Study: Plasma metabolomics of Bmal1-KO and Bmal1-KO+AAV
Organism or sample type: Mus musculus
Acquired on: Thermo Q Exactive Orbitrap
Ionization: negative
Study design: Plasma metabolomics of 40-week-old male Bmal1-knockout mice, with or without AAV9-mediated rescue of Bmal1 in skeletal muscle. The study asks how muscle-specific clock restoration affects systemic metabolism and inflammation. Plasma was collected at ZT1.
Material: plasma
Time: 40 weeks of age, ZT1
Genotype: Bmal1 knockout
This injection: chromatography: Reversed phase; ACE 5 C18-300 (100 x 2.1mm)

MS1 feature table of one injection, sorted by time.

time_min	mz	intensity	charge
6.81	225.088	2.4e5	1
6.81	149.028	2.4e5	1
6.81	288.054	1.1e5	1
6.83	238.087	1.9e5	1
6.84	158.082	3.1e5	1
6.85	178.978	3.6e5	-
6.86	258.145	8.1e4	1
6.87	144.066	7.1e5	1
6.87	212.054	8.1e4	-
6.88	109.029	1.6e5	1
6.88	247.022	9.7e4	-
6.88	256.973	1.2e5	1
6.89	235.072	3.9e5	-
6.89	236.078	1.3e5	-
6.89	218.045	1.0e5	-
6.90	284.088	5.0e5	1
6.90	227.997	1.7e5	1
6.92	233.012	2.3e5	1
6.93	90.027	9.6e4	-
6.94	107.050	9.5e4	-
6.96	259.013	1.9e5	1
6.96	333.017	8.1e4	1
6.96	187.014	2.8e5	1
6.97	214.033	1.9e5	1
6.97	349.087	9.1e4	1
6.97	243.035	7.7e4	-
6.97	222.096	1.4e5	1
6.97	101.060	7.8e4	-
6.98	265.030	4.0e5	1
6.98	241.069	2.5e5	-
6.98	219.077	1.5e5	1
6.98	149.024	1.4e5	-
6.98	193.061	6.9e5	1
6.98	261.049	1.0e5	1
6.98	96.969	1.0e5	-
6.98	217.071	9.1e4	-
6.98	167.035	8.9e4	-
6.99	249.062	1.4e5	1
7.01	345.082	1.4e5	1
7.05	131.071	1.1e5	1
7.08	150.983	1.1e5	-
7.09	176.038	4.8e5	-
7.09	309.109	3.6e5	1
7.09	244.026	1.1e5	1
7.09	271.093	1.0e5	1
7.10	190.928	5.6e5	1
7.10	180.973	3.3e5	-
7.10	102.956	2.5e5	-
7.10	248.960	2.0e5	-
7.10	242.943	1.4e5	1
7.10	160.842	1.3e5	-
7.10	231.931	1.1e5	1
7.10	180.899	1.0e5	-
7.10	132.868	1.0e5	-
7.10	134.865	9.2e4	-
7.10	104.954	8.7e4	-
7.10	128.959	8.0e4	-
7.11	393.036	1.0e5	1
7.12	99.045	8.1e4	-
7.13	232.976	3.6e5	1
7.13	315.072	8.5e4	1
7.14	224.054	9.0e4	-
7.14	219.077	4.0e5	1
7.14	74.024	1.1e5	-
7.14	274.002	7.9e4	-
7.15	216.040	2.3e5	1
7.15	288.040	1.2e5	1
7.15	159.079	8.4e4	-
7.15	72.992	7.7e4	-
7.15	294.057	3.3e5	1
7.15	339.153	2.6e5	1
7.15	270.095	1.7e5	1
7.15	317.171	1.2e5	1
7.15	243.059	1.1e5	1
7.17	305.135	9.8e4	1
7.18	167.032	3.0e5	1
7.19	213.038	9.8e4	-
7.19	279.995	6.7e5	1
7.20	382.100	9.4e4	1
7.21	308.081	1.1e5	1
7.21	323.134	8.7e4	1
7.23	316.947	7.7e4	-
7.24	204.981	7.9e4	-
7.25	226.069	2.6e5	1
7.25	184.061	1.3e5	1
7.25	116.071	1.1e5	1
7.25	227.103	2.0e5	1
7.25	274.093	8.8e4	-
7.26	232.024	1.2e5	-
7.26	282.989	1.1e5	1
7.28	233.012	4.3e5	1
7.28	257.969	1.1e5	-
7.29	88.987	3.9e5	-
7.29	87.008	3.2e5	-
7.29	170.833	9.3e4	-
7.30	393.051	2.8e5	-
7.30	96.960	9.7e4	-
7.30	232.976	8.9e4	-
7.30	252.948	6.4e5	1
7.30	346.989	6.1e5	1
